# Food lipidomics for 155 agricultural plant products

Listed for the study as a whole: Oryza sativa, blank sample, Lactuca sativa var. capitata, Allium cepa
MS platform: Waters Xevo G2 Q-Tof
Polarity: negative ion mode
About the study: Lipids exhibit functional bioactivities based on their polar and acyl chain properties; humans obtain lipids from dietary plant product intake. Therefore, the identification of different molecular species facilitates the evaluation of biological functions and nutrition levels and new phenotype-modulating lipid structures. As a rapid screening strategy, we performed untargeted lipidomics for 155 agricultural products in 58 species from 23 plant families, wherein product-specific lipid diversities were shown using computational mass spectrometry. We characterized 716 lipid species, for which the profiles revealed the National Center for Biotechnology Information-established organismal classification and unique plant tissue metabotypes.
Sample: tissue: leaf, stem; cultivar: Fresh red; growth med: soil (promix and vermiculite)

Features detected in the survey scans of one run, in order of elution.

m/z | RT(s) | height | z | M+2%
693.4600 | 635 | 3.4e2 | - | -
691.4371 | 635 | 3.1e2 | - | -
102.9313 | 635 | 2.7e2 | - | -
697.4824 | 635 | 3.9e2 | - | -
146.9656 | 635 | 2.0e2 | - | -
199.8026 | 635 | 4.6e2 | - | -
197.8035 | 636 | 4.4e2 | - | -
696.4512 | 636 | 2.3e2 | - | -
320.7144 | 637 | 6.6e2 | - | -
953.5145 | 637 | 6.6e2 | - | -
187.9408 | 637 | 6.3e2 | - | -
955.5379 | 637 | 2.8e2 | - | -
802.5601 | 637 | 2.0e2 | - | -
197.8064 | 637 | 5.6e2 | - | -
672.4746 | 638 | 7.2e2 | - | -
757.4440 | 638 | 2.9e2 | - | -
879.8687 | 638 | 2.3e2 | - | -
672.4663 | 638 | 5.5e2 | - | -
221.8424 | 638 | 6.2e2 | - | -
144.8820 | 638 | 5.1e2 | - | -
134.0361 | 638 | 3.1e2 | - | -
197.8088 | 638 | 6.1e2 | - | -
106.0411 | 638 | 2.8e2 | - | -
819.5319 | 639 | 5.2e2 | - | -
693.4439 | 639 | 2.6e2 | - | -
669.4476 | 639 | 4.4e2 | - | -
219.8415 | 639 | 4.2e2 | - | -
941.5332 | 639 | 3.5e2 | - | -
157.9282 | 639 | 3.1e2 | - | -
324.7077 | 639 | 2.3e2 | - | -
297.8653 | 639 | 3.6e2 | - | -
952.5271 | 640 | 8.1e2 | - | -
146.8773 | 640 | 2.0e2 | - | -
697.4715 | 640 | 3.5e2 | - | -
134.0327 | 640 | 2.5e2 | - | -
670.4525 | 640 | 2.3e2 | - | -
197.8043 | 641 | 5.0e2 | - | -
157.9342 | 641 | 3.4e2 | - | -
318.7177 | 641 | 3.5e2 | - | -
109.0418 | 642 | 7.2e2 | - | -
322.7178 | 642 | 5.3e2 | - | -
107.0216 | 642 | 2.7e2 | - | -
485.2882 | 642 | 2.3e2 | - | -
137.0072 | 642 | 2.2e2 | - | -
758.4759 | 642 | 2.0e2 | - | -
293.1756 | 642 | 4.0e2 | - | -
142.8797 | 642 | 2.4e2 | - | -
144.8799 | 643 | 4.2e2 | - | -
159.9761 | 643 | 2.9e2 | - | -
670.4670 | 643 | 2.4e2 | - | -
106.0407 | 643 | 2.2e2 | - | -
112.9986 | 644 | 2.4e2 | - | -
320.7148 | 644 | 3.3e2 | - | -
696.4604 | 644 | 4.6e2 | - | -
137.0351 | 644 | 2.6e2 | - | -
697.4898 | 644 | 2.5e2 | - | -
127.0522 | 645 | 3.8e2 | - | -
669.4575 | 645 | 6.0e2 | - | -
142.8814 | 645 | 4.2e2 | - | -
106.0387 | 645 | 3.6e2 | - | -
673.4711 | 645 | 2.4e2 | - | -
201.9574 | 646 | 2.0e2 | - | -
697.4795 | 646 | 2.7e2 | - | -
134.0355 | 646 | 2.4e2 | - | -
492.1013 | 646 | 2.4e2 | - | -
195.8109 | 646 | 3.9e2 | - | -
938.5503 | 646 | 2.9e2 | - | -
693.4621 | 647 | 4.6e2 | - | -
937.5372 | 647 | 4.4e2 | - | -
672.4683 | 647 | 3.6e2 | - | -
954.5261 | 647 | 2.6e2 | - | -
951.5057 | 647 | 2.5e2 | - | -
137.0116 | 647 | 2.5e2 | - | -
324.7161 | 647 | 2.4e2 | - | -
144.8818 | 647 | 3.7e2 | - | -
670.4580 | 647 | 3.0e2 | - | -
952.5087 | 648 | 3.0e2 | - | -
322.7132 | 648 | 4.3e2 | - | -
219.8459 | 648 | 3.4e2 | - | -
146.9667 | 648 | 2.5e2 | - | -
734.4697 | 648 | 2.0e2 | - | -
255.8202 | 648 | 2.5e2 | - | -
182.8353 | 648 | 2.3e2 | - | -
127.0517 | 649 | 2.5e2 | - | -
197.8033 | 649 | 2.4e2 | - | -
952.5393 | 650 | 2.9e2 | - | -
106.0424 | 650 | 2.1e2 | - | -
257.8200 | 650 | 2.0e2 | - | -
693.4476 | 650 | 4.7e2 | - | -
134.8992 | 650 | 2.2e2 | - | -
195.8087 | 650 | 4.7e2 | - | -
691.4327 | 650 | 2.9e2 | - | -
101.9328 | 650 | 2.6e2 | - | -
669.4494 | 650 | 6.8e2 | - | -
696.4649 | 651 | 7.1e2 | - | -
106.0392 | 651 | 3.1e2 | - | -
324.7219 | 652 | 2.7e2 | - | -
938.5308 | 652 | 3.6e2 | - | -
377.2728 | 652 | 2.0e2 | - | -
255.8236 | 652 | 2.0e2 | - | -
123.0536 | 653 | 7.4e2 | - | -
199.8068 | 653 | 5.7e2 | - | -
693.4418 | 653 | 3.5e2 | - | -
195.8074 | 653 | 7.1e2 | - | -
151.0513 | 653 | 2.1e2 | - | -
696.4746 | 653 | 4.2e2 | - | -
187.9428 | 654 | 2.9e2 | - | -
197.8089 | 654 | 5.0e2 | - | -
221.8410 | 654 | 2.8e2 | - | -
669.4423 | 654 | 4.3e2 | - | -
697.4816 | 654 | 4.1e2 | - | -
159.9734 | 654 | 2.5e2 | - | -
169.8791 | 654 | 2.3e2 | - | -
121.0379 | 655 | 3.0e2 | - | -
195.8115 | 655 | 3.8e2 | - | -
134.0366 | 655 | 2.2e2 | - | -
146.9665 | 655 | 2.8e2 | - | -
670.4443 | 655 | 2.7e2 | - | -
322.7120 | 656 | 6.2e2 | - | -
219.8431 | 656 | 3.0e2 | - | -
673.4752 | 656 | 2.6e2 | - | -
756.4481 | 656 | 3.1e2 | - | -
144.8793 | 656 | 4.0e2 | - | -
159.9740 | 657 | 7.2e2 | - | -
322.7174 | 657 | 4.0e2 | - | -
102.9367 | 657 | 2.3e2 | - | -
695.4663 | 657 | 7.9e2 | 1 | -
697.4796 | 657 | 4.0e2 | - | -
134.0304 | 657 | 2.1e2 | - | -
320.7191 | 658 | 4.5e2 | - | -
101.9306 | 658 | 2.8e2 | - | -
693.4598 | 658 | 4.1e2 | - | -
670.4523 | 658 | 3.7e2 | - | -
195.8077 | 658 | 2.8e2 | - | -
144.8843 | 659 | 3.2e2 | - | -
697.4703 | 659 | 2.8e2 | - | -
672.4688 | 659 | 4.3e2 | - | -
693.4517 | 659 | 3.8e2 | - | -
123.0531 | 659 | 3.7e2 | - | -
771.3946 | 659 | 2.3e2 | - | -
695.4700 | 660 | 8.2e2 | - | -
201.9542 | 660 | 2.2e2 | - | -
125.0357 | 660 | 3.5e2 | - | -
938.5530 | 660 | 4.9e2 | - | -
485.2841 | 660 | 2.6e2 | - | -
134.0334 | 660 | 2.3e2 | - | -
146.8806 | 660 | 2.0e2 | - | -
257.8239 | 661 | 2.6e2 | - | -
694.4415 | 661 | 5.9e2 | - | -
144.8766 | 661 | 4.9e2 | - | -
106.0423 | 662 | 2.8e2 | - | -
430.6283 | 662 | 2.4e2 | - | -
697.4779 | 662 | 3.7e2 | - | -
219.8448 | 663 | 2.6e2 | - | -
754.4474 | 663 | 2.2e2 | - | -
112.9869 | 663 | 3.3e2 | - | -
937.5277 | 663 | 4.0e2 | - | -
124.0541 | 664 | 4.5e2 | - | -
951.5017 | 664 | 2.8e2 | 1 | -
952.5260 | 664 | 2.8e2 | - | -
120.0588 | 664 | 2.0e2 | - | -
938.5321 | 664 | 5.9e2 | 1 | -
187.9408 | 664 | 3.2e2 | - | -
691.4517 | 664 | 2.3e2 | - | -
937.5393 | 664 | 3.0e2 | - | -
673.4743 | 664 | 3.3e2 | - | -
142.8832 | 665 | 4.8e2 | - | -
197.8060 | 665 | 4.5e2 | - | -
697.4809 | 665 | 3.9e2 | - | -
695.4708 | 665 | 8.1e2 | - | -
158.9721 | 665 | 6.5e2 | - | -
324.7177 | 665 | 2.2e2 | - | -
139.0474 | 665 | 2.1e2 | - | -
320.7156 | 666 | 4.6e2 | - | -
106.0366 | 666 | 3.6e2 | - | -
221.8448 | 666 | 2.5e2 | - | -
693.4522 | 666 | 5.4e2 | - | -
127.0478 | 666 | 2.2e2 | - | -
146.9642 | 666 | 2.2e2 | - | -
322.7142 | 667 | 4.7e2 | - | -
485.2912 | 667 | 2.6e2 | - | -
696.4817 | 667 | 2.9e2 | - | -
159.9754 | 667 | 2.7e2 | - | -
672.4678 | 668 | 4.9e2 | - | -
320.7199 | 668 | 4.5e2 | - | -
937.5207 | 668 | 4.2e2 | - | -
124.0511 | 668 | 3.1e2 | - | -
144.8812 | 668 | 4.9e2 | - | -
120.0593 | 668 | 2.6e2 | - | -
669.4523 | 669 | 7.0e2 | - | -
939.5559 | 669 | 2.5e2 | - | -
123.0581 | 669 | 2.3e2 | - | -
127.0504 | 669 | 2.7e2 | - | -
148.0521 | 669 | 2.2e2 | - | -
951.5193 | 669 | 4.5e2 | 1 | -
694.4533 | 670 | 2.4e2 | - | -
144.8767 | 670 | 2.8e2 | - | -
199.8056 | 670 | 2.7e2 | - | -
101.9344 | 670 | 2.3e2 | - | -
182.8346 | 670 | 2.7e2 | - | -
